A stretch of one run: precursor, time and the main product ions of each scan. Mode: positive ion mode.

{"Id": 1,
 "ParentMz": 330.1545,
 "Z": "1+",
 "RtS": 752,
 "mz_values": [313.188,312.219,295.216,288.123,284.044,272.311,271.114,270.046,269.135,268.336,258.046,256.130,248.061,244.963,213.152,207.082,206.120,187.062,186.014,165.101,145.097,137.043],
 "intensity_values": [226,216,65,58,39,89,48,89,69,203,90,66,49,46,40,1000,43,72,332,48,47,36]}

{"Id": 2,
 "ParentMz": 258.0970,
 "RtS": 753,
 "mz_values": [241.153,240.242,231.168,216.154,202.058,199.162,198.071,190.149,187.133,186.064,181.087,178.045,170.165,155.189,137.091,136.089,135.083,110.118,106.950,100.083,80.908,74.078],
 "intensity_values": [1000,307,29,64,30,182,63,120,53,162,58,71,39,49,27,32,50,47,52,40,34,38]}

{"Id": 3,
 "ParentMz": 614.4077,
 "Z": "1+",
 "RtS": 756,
 "mz_values": [597.383,596.377,595.506,585.348,584.352,579.194,555.301,554.384,529.155,415.125,355.145],
 "intensity_values": [1000,403,77,95,73,132,82,166,48,289,55]}

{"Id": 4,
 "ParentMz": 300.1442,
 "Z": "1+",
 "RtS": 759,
 "mz_values": [283.152,282.143,269.167,265.319,264.296,258.166,256.019,240.256,233.054,200.147,198.151,187.973,186.167,181.081,169.169,168.152,159.039,157.901,140.879,139.057,114.083,93.060],
 "intensity_values": [1000,417,127,51,176,73,103,124,71,84,129,36,48,56,36,106,69,50,37,57,102,45]}

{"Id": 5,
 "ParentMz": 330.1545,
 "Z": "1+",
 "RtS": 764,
 "mz_values": [313.154,312.259,311.363,295.179,288.168,287.273,284.262,273.175,272.307,271.247,270.222,268.274,267.272,258.222,217.144,207.947,207.099,195.184,185.986,169.044,145.034,137.041],
 "intensity_values": [222,137,77,29,45,38,62,35,46,44,63,236,33,64,30,36,1000,30,195,28,92,57]}

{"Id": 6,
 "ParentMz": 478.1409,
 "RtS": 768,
 "mz_values": [462.730,461.776,460.830,459.340,446.145,442.231,431.347,429.018,420.389,419.334,418.236,405.309,404.337,403.197,396.662,392.822,391.241,349.184,348.360,347.286,297.143,241.069],
 "intensity_values": [40,28,1000,181,43,25,38,124,38,49,69,37,32,34,24,28,31,114,25,53,84,52]}

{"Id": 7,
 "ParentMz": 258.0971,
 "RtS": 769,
 "mz_values": [241.154,240.088,229.216,223.175,213.129,212.196,199.032,198.001,197.190,189.897,176.005,173.048,172.128,169.126,166.110,159.870,154.855,146.146,128.092,111.141,110.024,85.051],
 "intensity_values": [1000,469,72,113,124,113,260,97,56,60,44,111,64,196,119,110,121,93,94,81,76,50]}

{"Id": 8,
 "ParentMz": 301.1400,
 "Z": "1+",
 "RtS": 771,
 "mz_values": [292.251,286.149,284.128,283.240,280.154,269.271,258.919,255.205,245.139,242.260,241.053,240.203,227.177,213.207,209.123,187.007,171.031,168.072,165.160,155.008,148.149,106.063],
 "intensity_values": [65,21,66,320,38,153,77,58,58,97,138,1000,22,69,34,72,108,49,74,22,44,26]}

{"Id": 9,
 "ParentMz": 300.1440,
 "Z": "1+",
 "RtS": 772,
 "mz_values": [284.185,283.214,282.348,267.072,264.025,258.305,256.212,246.934,241.301,240.141,237.231,236.138,224.111,214.960,214.007,212.093,170.176,164.978,156.052,154.955,151.983,127.890],
 "intensity_values": [90,860,1000,87,304,197,65,97,209,131,222,83,217,67,59,69,53,67,142,73,110,77]}

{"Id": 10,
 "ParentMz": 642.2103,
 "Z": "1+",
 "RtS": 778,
 "mz_values": [632.304,618.403,469.151,429.087,418.193,385.198,359.947,359.027,355.070,343.002,341.018,299.063,285.010,281.051,266.999,239.221,237.080,223.064,214.072,112.116,103.080],
 "intensity_values": [49,50,40,73,54,43,40,136,1000,47,148,148,217,188,65,42,479,131,42,40,46]}

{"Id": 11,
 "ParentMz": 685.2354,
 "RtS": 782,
 "mz_values": [673.406,671.182,668.430,667.595,666.883,656.769,641.400,636.956,632.529,626.391,625.333,603.487,600.334,593.609,579.391,571.267,561.251,549.448,495.294,472.438,429.071,383.212],
 "intensity_values": [125,101,1000,676,108,46,77,57,47,66,165,49,71,118,143,54,84,180,46,73,71,45]}

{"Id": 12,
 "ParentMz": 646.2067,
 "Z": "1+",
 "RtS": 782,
 "mz_values": [629.443,628.434,611.163,602.553,597.022,581.076,449.101,448.089,447.129,433.266,431.145,375.114,374.090,373.021,372.109,371.175,359.126,357.962,357.079,356.073,355.118,225.049],
 "intensity_values": [103,54,200,62,1000,123,281,46,117,74,56,185,191,367,90,51,55,67,257,86,84,86]}

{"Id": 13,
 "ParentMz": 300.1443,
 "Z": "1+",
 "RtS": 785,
 "mz_values": [284.347,283.196,282.312,280.902,277.780,269.151,266.316,265.189,258.025,244.025,242.934,241.211,216.150,212.073,199.856,177.009,169.025,165.114,148.064,147.049,110.114,101.109],
 "intensity_values": [229,1000,979,43,120,73,153,139,134,93,68,92,44,73,47,191,89,68,41,49,83,75]}

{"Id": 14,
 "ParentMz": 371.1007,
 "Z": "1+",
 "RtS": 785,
 "mz_values": [358.403,355.070,339.037,330.851,320.854,299.063,288.275,285.010,281.052,268.977,266.999,211.102,209.079,149.045,133.086,129.054,111.044,91.057],
 "intensity_values": [14,808,36,22,70,56,13,1000,99,40,519,10,15,60,16,19,16,14]}

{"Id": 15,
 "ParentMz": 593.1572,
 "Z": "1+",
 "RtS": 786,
 "mz_values": [584.985,576.613,575.550,574.549,561.394,557.313,535.579,533.367,532.497,508.240,491.348,489.094,463.283,462.321,458.980,447.444,383.759,371.200,355.066,237.132,221.111,163.073],
 "intensity_values": [930,144,820,362,82,231,101,250,114,125,96,205,106,84,211,105,113,390,1000,81,86,200]}

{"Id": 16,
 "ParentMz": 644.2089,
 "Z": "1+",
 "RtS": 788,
 "mz_values": [639.182,627.564,625.974,609.120,595.015,579.160,555.520,508.285,459.499,447.153,446.050,445.093,431.205,373.201,372.365,371.140,357.097,356.165,355.026,225.074,224.249,223.107],
 "intensity_values": [29,88,26,326,1000,47,48,49,36,202,73,39,26,229,115,148,280,234,239,46,32,61]}

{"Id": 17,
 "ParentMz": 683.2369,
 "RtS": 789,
 "mz_values": [666.533,665.295,638.694,636.820,630.375,625.358,623.415,599.185,597.979,595.825,565.215,558.313,551.331,529.378,519.166,494.596,481.221,399.239,371.284,357.008,325.147,291.153],
 "intensity_values": [212,851,178,219,257,1000,181,185,544,230,358,212,258,234,370,227,307,273,251,219,182,229]}

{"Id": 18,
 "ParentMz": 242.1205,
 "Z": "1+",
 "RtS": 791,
 "mz_values": [224.235,223.153,206.219,205.087,200.049,199.074,197.847,196.224,184.974,183.050,182.074,178.165,176.185,169.054,168.087,156.845,142.070,140.148,123.107,115.118,107.906,80.981],
 "intensity_values": [1000,193,330,181,193,174,88,143,273,481,658,198,82,148,137,68,155,87,219,80,140,99]}

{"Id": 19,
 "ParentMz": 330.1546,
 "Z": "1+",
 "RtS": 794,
 "mz_values": [322.117,313.244,312.354,289.324,284.336,272.300,271.255,270.208,269.315,267.177,258.220,255.322,208.203,207.152,201.090,195.887,186.061,183.135,179.114,169.100,165.044,145.112],
 "intensity_values": [42,222,127,33,67,182,34,57,99,64,92,73,45,1000,47,43,218,33,34,39,71,84]}

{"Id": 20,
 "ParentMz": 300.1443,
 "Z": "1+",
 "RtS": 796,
 "mz_values": [283.128,282.155,280.220,272.120,265.060,254.040,237.211,210.069,205.181,195.198,194.069,169.105,168.056,160.999,159.192,126.056,119.989,114.022,113.109,111.926,99.990,93.087],
 "intensity_values": [1000,464,58,58,123,89,93,52,34,66,47,49,29,27,34,73,48,152,62,29,32,26]}

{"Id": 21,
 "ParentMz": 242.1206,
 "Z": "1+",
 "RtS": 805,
 "mz_values": [224.162,212.202,210.182,206.189,202.072,200.926,200.217,199.183,198.202,196.772,196.080,185.138,183.050,181.992,140.173,133.057,130.110,127.887,121.074,113.117,97.998,96.959],
 "intensity_values": [1000,106,50,38,50,53,251,40,152,40,57,56,162,737,60,123,37,53,52,57,50,126]}

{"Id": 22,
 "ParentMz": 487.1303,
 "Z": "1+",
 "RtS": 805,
 "mz_values": [447.848,431.270,398.957,375.207,371.163,357.892,344.978,330.851,328.855,326.967,320.854,319.856,318.857,283.117,244.155,200.001,195.009,181.081,158.010,147.081,123.043,107.019],
 "intensity_values": [84,410,71,1000,436,57,103,364,130,78,632,101,163,71,86,56,56,65,58,119,69,58]}

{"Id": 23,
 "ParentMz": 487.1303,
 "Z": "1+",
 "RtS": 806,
 "mz_values": [470.260,469.416,468.521,459.372,455.218,445.126,441.260,431.130,429.162,426.852,415.031,413.205,399.123,385.269,375.220,371.186,357.202,355.242,329.227,300.072,297.283,263.155],
 "intensity_values": [51,136,68,30,25,39,31,1000,128,60,414,42,70,25,175,43,26,22,44,30,29,29]}

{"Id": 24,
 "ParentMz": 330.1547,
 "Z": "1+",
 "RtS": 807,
 "mz_values": [330.153,313.217,312.283,295.114,289.276,272.164,270.892,270.156,269.228,268.338,267.328,258.196,256.257,254.078,253.090,252.142,244.992,213.159,207.140,186.122,169.037,145.007],
 "intensity_values": [244,231,218,78,47,96,38,140,83,266,30,38,42,38,63,36,78,33,1000,240,59,83]}

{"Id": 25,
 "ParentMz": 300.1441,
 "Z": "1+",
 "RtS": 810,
 "mz_values": [283.199,282.241,272.913,272.082,269.182,265.327,254.247,240.891,240.045,239.211,226.044,214.939,199.997,199.017,187.072,183.222,181.863,174.214,152.929,135.095,128.070,125.961],
 "intensity_values": [859,1000,216,245,129,424,130,578,143,128,100,274,130,92,453,80,231,62,67,91,221,116]}

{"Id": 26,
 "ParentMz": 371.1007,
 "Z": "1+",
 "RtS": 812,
 "mz_values": [355.070,339.039,320.855,299.062,285.010,281.052,268.979,266.999,223.063,167.056,149.045,91.057],
 "intensity_values": [855,33,24,67,1000,92,35,488,13,10,61,18]}

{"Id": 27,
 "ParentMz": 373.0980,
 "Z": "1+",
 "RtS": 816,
 "mz_values": [357.067,342.070,341.036,323.707,287.007,286.009,285.009,283.049,270.976,268.996,267.999,266.998,186.058,178.149,171.891,167.175,156.894,149.045],
 "intensity_values": [1000,33,32,27,830,134,226,69,56,383,45,117,108,23,28,25,27,31]}

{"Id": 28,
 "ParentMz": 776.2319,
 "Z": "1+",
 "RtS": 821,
 "mz_values": [706.145,647.529,435.126,430.821,429.092,415.039,359.028,355.070,341.017,299.061,285.010,281.051,266.998,254.883,225.043,223.064,221.084,205.981,188.020,184.073,155.134,149.045],
 "intensity_values": [38,29,35,29,91,43,222,1000,283,210,218,324,125,29,91,194,53,32,33,401,34,114]}

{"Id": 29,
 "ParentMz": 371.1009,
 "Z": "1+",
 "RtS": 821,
 "mz_values": [355.070,339.039,320.854,299.062,285.010,281.051,268.979,266.999,240.749,223.063,208.010,149.045,137.130,129.054,111.044,91.057],
 "intensity_values": [800,37,19,56,1000,91,23,518,10,17,10,66,11,12,17,13]}

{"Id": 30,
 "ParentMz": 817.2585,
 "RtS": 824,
 "mz_values": [800.548,799.493,798.614,757.525,609.240,591.213,575.443,557.346,547.176,535.345,429.212,341.177,282.900,264.864,202.921],
 "intensity_values": [14,55,13,12,17,17,72,330,29,347,18,13,1000,23,13]}

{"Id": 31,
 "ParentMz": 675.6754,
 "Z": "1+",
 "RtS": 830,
 "mz_values": [238.080,237.080,186.078,185.077,184.073,125.000],
 "intensity_values": [12,14,130,294,1000,29]}

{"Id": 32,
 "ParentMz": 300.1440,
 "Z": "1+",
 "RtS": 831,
 "mz_values": [284.011,283.171,282.177,265.242,263.002,258.993,257.983,255.230,254.210,253.257,241.022,226.180,212.207,205.126,198.931,194.844,184.177,169.011,168.152,111.990,102.125,97.063],
 "intensity_values": [198,1000,400,118,85,35,47,96,177,144,47,141,118,71,71,81,58,102,200,58,96,82]}

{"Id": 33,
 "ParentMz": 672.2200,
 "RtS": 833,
 "mz_values": [577.122,489.055,429.089,415.037,401.112,400.985,359.032,355.070,341.017,327.093,311.098,299.061,297.046,285.010,281.051,253.074,239.095,237.079,221.084,181.071,163.060,149.045],
 "intensity_values": [19,42,37,115,57,60,16,865,20,267,233,115,25,24,188,18,51,1000,176,53,244,73]}

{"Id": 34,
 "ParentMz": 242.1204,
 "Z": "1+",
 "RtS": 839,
 "mz_values": [225.220,224.115,219.099,214.257,202.194,200.989,199.975,188.176,184.209,183.163,182.102,179.146,170.182,168.064,164.903,161.132,143.107,140.179,128.092,109.059,101.051,95.083],
 "intensity_values": [403,1000,43,41,67,189,255,31,58,76,656,101,34,52,39,33,106,54,42,45,32,69]}

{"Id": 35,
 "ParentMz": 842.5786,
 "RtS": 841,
 "mz_values": [825.739,824.720,810.712,807.821,796.715,792.938,783.110,774.660,763.060,758.417,757.520,714.444,699.550,695.460,688.368,671.779,577.589,572.124,567.025,538.180,522.957,499.367],
 "intensity_values": [210,1000,383,454,754,266,811,308,302,264,968,394,253,788,295,234,244,339,238,271,919,353]}

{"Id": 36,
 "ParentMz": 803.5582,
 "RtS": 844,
 "mz_values": [786.377,785.416,784.654,783.982,730.494,729.597,728.553,562.362,561.221,560.075,505.194,413.277,221.098,220.130,219.133,204.130,203.128],
 "intensity_values": [305,68,21,16,75,44,14,18,26,16,11,11,184,790,1000,43,71]}

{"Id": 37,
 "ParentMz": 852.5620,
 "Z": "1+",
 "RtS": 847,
 "mz_values": [852.573,835.300,834.628,833.791,820.392,817.471,793.297,792.537,768.256,767.181,757.013,735.332,724.365,716.298,707.442,695.426,685.505,634.353,626.450,591.160,504.288,380.112],
 "intensity_values": [1000,343,464,306,117,144,181,223,111,377,137,117,118,109,175,110,113,113,107,136,139,152]}

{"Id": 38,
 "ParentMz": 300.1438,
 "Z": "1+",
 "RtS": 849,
 "mz_values": [283.180,282.290,271.341,269.157,267.876,266.116,265.246,258.960,258.024,256.129,240.073,223.271,213.117,205.203,198.989,182.128,179.229,177.871,168.170,149.023,114.114,106.027],
 "intensity_values": [1000,692,78,152,67,43,51,73,257,91,74,79,51,42,37,200,149,395,169,63,157,60]}

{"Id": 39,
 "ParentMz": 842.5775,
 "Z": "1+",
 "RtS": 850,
 "mz_values": [824.796,815.624,783.892,782.457,780.831,757.939,757.214,746.783,706.304,634.530,586.403,564.182,494.269,426.285,425.183,407.301],
 "intensity_values": [233,259,164,62,83,58,1000,264,28,153,105,240,62,249,73,44]}

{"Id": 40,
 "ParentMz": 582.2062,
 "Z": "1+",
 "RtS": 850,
 "mz_values": [533.152,532.475,385.121,371.094,355.100,311.124,237.909,237.091],
 "intensity_values": [1000,118,18,85,17,67,11,488]}

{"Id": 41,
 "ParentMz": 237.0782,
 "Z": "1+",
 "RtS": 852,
 "mz_values": [219.199,210.201,209.246,207.166,205.074,201.110,195.917,195.040,194.190,181.086,179.902,178.009,159.152,146.075,134.993,133.024,126.943,125.072,109.016,107.029,105.053,103.985],
 "intensity_values": [616,28,97,71,34,63,69,76,53,49,43,172,58,45,54,56,47,162,67,29,30,1000]}

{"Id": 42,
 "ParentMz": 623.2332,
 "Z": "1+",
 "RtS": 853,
 "mz_values": [614.789,606.483,605.586,604.823,588.071,587.333,567.162,564.820,563.277,562.578,538.995,519.698,511.189,510.298,503.043,449.650,339.267,337.216,313.235,311.113,269.212,244.983],
 "intensity_values": [63,66,191,63,41,28,1000,34,68,31,85,64,153,33,26,28,93,134,36,38,32,40]}

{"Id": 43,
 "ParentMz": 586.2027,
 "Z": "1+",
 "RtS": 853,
 "mz_values": [315.093,314.098,313.096,312.099,311.098,241.073,240.077,239.076,238.080,237.080,165.057,163.061],
 "intensity_values": [30,25,73,27,19,171,233,1000,394,645,14,16]}

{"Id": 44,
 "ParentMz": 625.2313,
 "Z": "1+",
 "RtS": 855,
 "mz_values": [622.469,616.075,608.263,607.390,606.461,598.032,593.379,590.316,572.322,569.304,568.391,567.358,564.346,540.178,490.117,440.241,430.825,387.226,339.308,337.375,331.268,168.180],
 "intensity_values": [296,1000,357,583,308,778,381,793,301,487,525,327,332,641,606,342,434,380,881,560,296,348]}

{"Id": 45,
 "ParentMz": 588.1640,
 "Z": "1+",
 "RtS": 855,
 "mz_values": [570.580,539.044,538.151,537.186,499.571,376.993,375.982,375.010,373.056,315.125,313.013,242.035,240.970,240.015,239.010,238.038,237.043],
 "intensity_values": [14,1000,140,45,11,11,13,44,13,28,22,16,84,87,165,44,39]}

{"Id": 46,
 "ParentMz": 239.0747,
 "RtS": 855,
 "mz_values": [225.181,224.190,221.028,208.007,206.836,197.192,193.092,192.233,179.004,177.101,175.074,172.181,137.081,133.017,128.895,125.083,115.040,91.057,89.979,89.059,75.084],
 "intensity_values": [174,402,988,229,61,438,204,73,56,160,62,46,154,1000,49,57,93,46,41,119,25]}

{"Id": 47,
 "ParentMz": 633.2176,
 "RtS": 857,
 "mz_values": [616.401,615.509,614.691,597.466,588.572,577.202,575.323,574.473,573.442,571.643,563.134,559.423,557.822,547.960,545.531,533.481,499.364,474.947,467.529,411.087,337.163,237.210],
 "intensity_values": [220,1000,453,146,132,326,302,154,896,167,499,220,136,477,180,143,215,361,126,378,186,235]}

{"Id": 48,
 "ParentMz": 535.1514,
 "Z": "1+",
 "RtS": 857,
 "mz_values": [361.026,343.016,313.095,312.098,311.098,243.034,241.038,239.076,238.080,237.079,227.039,226.044,225.043,223.079,223.028,222.084,221.084,209.028,207.032,165.057,163.061,149.045],
 "intensity_values": [46,57,362,141,300,58,51,635,294,1000,94,56,170,58,34,39,114,31,64,37,180,50]}

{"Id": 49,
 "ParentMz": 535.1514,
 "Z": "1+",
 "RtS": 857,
 "mz_values": [526.925,517.535,499.483,431.071,313.111,312.125,311.101,239.767,239.071,238.074,237.075,207.013],
 "intensity_values": [18,14,11,28,232,100,178,20,715,379,1000,12]}

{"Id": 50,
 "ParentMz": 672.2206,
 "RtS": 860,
 "mz_values": [613.440,612.437,489.055,429.089,415.037,401.111,400.985,359.029,355.070,341.017,327.093,311.098,299.062,285.010,281.051,253.074,239.095,237.079,221.084,181.071,163.060,149.045],
 "intensity_values": [32,39,37,110,98,57,45,40,724,59,465,122,122,29,171,130,45,1000,135,44,215,61]}

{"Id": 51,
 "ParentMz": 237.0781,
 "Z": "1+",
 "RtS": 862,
 "mz_values": [227.888,220.145,219.095,218.148,206.993,194.857,179.095,143.106,137.023,135.086,109.008,89.018,73.068],
 "intensity_values": [547,236,512,90,172,69,1000,165,168,157,45,96,52]}

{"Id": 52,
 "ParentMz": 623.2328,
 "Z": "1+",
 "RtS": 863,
 "mz_values": [614.949,605.491,604.406,588.360,577.038,567.358,565.294,563.250,511.313,503.333,367.381,337.316,313.353,291.046,267.189,193.122,185.165,183.027,159.126,157.003,147.096,141.040],
 "intensity_values": [238,333,302,195,221,1000,261,180,194,163,288,480,874,305,180,185,216,171,200,196,170,164]}

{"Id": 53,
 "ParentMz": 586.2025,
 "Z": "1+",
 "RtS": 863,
 "mz_values": [583.633,581.581,570.778,515.310,484.802,445.700,365.079,315.095,314.098,313.095,312.099,311.098,304.687,241.072,240.077,239.076,238.080,237.079,189.237,181.935],
 "intensity_values": [14,14,14,20,18,13,12,33,35,66,25,27,14,163,234,1000,455,683,13,12]}

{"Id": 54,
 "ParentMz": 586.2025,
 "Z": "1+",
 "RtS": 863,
 "mz_values": [537.107,536.270,535.153,375.105,373.141,315.138,313.113,241.070,240.180,239.075,238.051,237.062],
 "intensity_values": [1000,93,36,38,26,16,41,62,52,218,78,112]}

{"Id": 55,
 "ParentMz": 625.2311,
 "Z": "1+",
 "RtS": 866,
 "mz_values": [608.378,607.490,606.686,569.432,568.368,565.318,564.435,563.370,561.062,540.987,540.084,522.531,495.128,386.333,368.240,339.308,314.282,313.248,311.247,293.267,167.084,155.054],
 "intensity_values": [342,879,415,297,281,356,433,341,279,470,243,254,292,292,269,243,1000,710,330,246,242,287]}

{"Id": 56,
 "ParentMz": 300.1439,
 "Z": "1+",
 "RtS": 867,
 "mz_values": [283.957,283.129,282.293,272.184,269.956,258.063,242.218,241.082,239.300,229.068,227.250,216.247,198.903,177.106,176.034,170.169,168.140,150.119,128.026,125.003,111.060,108.002],
 "intensity_values": [117,1000,594,97,57,326,52,124,260,269,80,147,117,54,91,56,85,141,109,159,60,70]}

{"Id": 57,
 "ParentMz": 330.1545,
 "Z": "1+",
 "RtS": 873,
 "mz_values": [330.155,258.098,207.124,186.058,145.104],
 "intensity_values": [1000,20,8,182,105]}

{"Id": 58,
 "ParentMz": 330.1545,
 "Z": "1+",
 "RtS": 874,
 "mz_values": [313.192,312.378,298.912,295.100,287.910,286.964,285.357,284.081,272.227,270.235,269.304,259.239,258.230,256.141,255.094,214.147,207.236,206.254,186.095,183.213,136.953,107.927],
 "intensity_values": [208,152,25,58,27,57,38,102,133,69,106,51,38,24,23,30,1000,44,238,27,23,25]}

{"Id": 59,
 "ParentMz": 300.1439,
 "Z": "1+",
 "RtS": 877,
 "mz_values": [289.997,283.759,283.129,282.351,268.125,264.226,254.214,244.221,240.068,237.902,237.028,230.017,212.002,201.095,196.108,194.190,193.116,186.110,172.851,168.035,165.051,124.078],
 "intensity_values": [71,75,951,883,52,117,1000,120,46,169,51,200,123,156,98,340,154,62,60,583,68,266]}

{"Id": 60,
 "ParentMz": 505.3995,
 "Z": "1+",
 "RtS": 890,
 "mz_values": [498.488,496.924,488.933,488.260,487.373,469.436,461.245,447.210,445.400,431.353,420.970,419.991,418.287,417.214,407.362,401.121,385.028,357.216,341.235,297.213,165.056,123.112],
 "intensity_values": [33,1000,68,54,591,73,68,104,137,41,37,33,33,81,49,37,42,35,39,33,35,42]}

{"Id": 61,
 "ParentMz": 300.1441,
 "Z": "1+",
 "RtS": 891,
 "mz_values": [283.170,282.196,271.276,265.154,259.109,258.192,254.204,245.117,241.280,239.103,227.154,223.089,215.035,200.152,196.081,194.165,177.212,170.949,154.201,144.019,143.002,108.041],
 "intensity_values": [1000,423,75,138,259,87,29,37,137,207,28,79,40,42,126,34,133,40,29,32,131,39]}

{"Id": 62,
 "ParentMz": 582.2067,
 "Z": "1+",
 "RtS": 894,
 "mz_values": [565.344,533.025,531.380,385.023,370.975,355.092,311.008,236.988],
 "intensity_values": [13,1000,16,31,57,13,334,402]}

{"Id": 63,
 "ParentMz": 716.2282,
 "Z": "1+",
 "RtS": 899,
 "mz_values": [429.089,415.041,371.101,359.029,355.070,341.018,339.041,311.099,299.061,297.082,285.010,281.051,266.999,239.095,237.079,225.043,223.064,221.084,207.032,163.061,149.045,147.065],
 "intensity_values": [154,18,55,319,1000,422,12,30,185,25,236,235,106,16,642,84,146,50,23,22,106,27]}

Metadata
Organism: Homo sapiens
Acquired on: LTQ Velos ETD
Method: LC-MS/MS lipidomics positive mode
Material: blood plasma
Clinical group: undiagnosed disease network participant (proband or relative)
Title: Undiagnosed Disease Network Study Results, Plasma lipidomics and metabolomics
